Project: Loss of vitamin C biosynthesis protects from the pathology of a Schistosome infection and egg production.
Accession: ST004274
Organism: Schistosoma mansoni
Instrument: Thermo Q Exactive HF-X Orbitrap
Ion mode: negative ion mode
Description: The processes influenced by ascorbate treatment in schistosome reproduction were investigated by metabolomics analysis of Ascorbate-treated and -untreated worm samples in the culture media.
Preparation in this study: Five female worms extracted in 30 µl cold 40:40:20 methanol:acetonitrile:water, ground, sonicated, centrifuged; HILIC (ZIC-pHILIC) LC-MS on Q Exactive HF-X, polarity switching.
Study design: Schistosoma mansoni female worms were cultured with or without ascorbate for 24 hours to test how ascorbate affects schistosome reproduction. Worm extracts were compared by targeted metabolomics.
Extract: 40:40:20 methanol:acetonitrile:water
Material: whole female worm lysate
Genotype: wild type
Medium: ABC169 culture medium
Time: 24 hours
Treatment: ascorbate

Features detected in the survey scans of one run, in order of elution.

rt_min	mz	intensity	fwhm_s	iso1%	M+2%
11.23	229.954	8.7e4	35	-	-
11.25	101.061	1.9e6	16	-	-
11.25	116.928	1.8e6	8	-	-
11.25	179.014	1.6e6	52	-	-
11.25	240.871	8.4e5	10	-	-
11.25	237.871	6.1e5	9	-	-
11.25	234.872	5.1e5	12	-	-
11.25	239.872	3.3e5	9	-	-
11.25	236.871	3.3e5	10	-	-
11.25	160.893	2.6e5	10	-	-
11.25	156.895	2.2e5	9	-	-
11.25	164.895	1.7e5	9	-	-
11.25	318.848	1.2e5	5	-	-
11.25	412.887	1.1e5	8	-	-
11.25	475.168	8.6e4	12	-	-
11.27	360.971	1.2e6	14	-	-
11.27	101.024	1.1e6	24	5	-
11.27	165.059	2.7e5	17	-	-
11.27	175.025	1.3e5	12	-	-
11.27	458.948	1.2e5	14	-	-
11.27	442.974	1.1e5	15	-	-
11.27	139.007	8.9e4	37	-	-
11.27	411.888	8.4e4	6	-	-
11.31	202.943	1.1e5	35	-	-
11.34	164.979	2.2e5	14	-	-
11.36	191.024	2.0e5	8	-	-
11.36	376.100	1.1e5	12	-	-
11.38	134.047	1.2e6	8	-	-
11.38	567.202	9.4e4	17	-	-
11.42	183.996	8.4e4	8	-	-
11.44	485.199	1.4e6	17	19	-
11.44	368.999	4.0e5	14	-	-
11.46	101.061	1.9e6	14	-	-
11.48	164.980	2.7e5	15	-	-
11.48	362.084	1.1e5	9	-	-
11.50	165.058	2.5e5	5	-	-
11.52	442.017	9.0e5	13	-	-
11.52	603.974	5.4e5	13	24	-
11.52	543.965	3.5e5	12	-	-
11.52	191.023	2.6e5	17	-	-
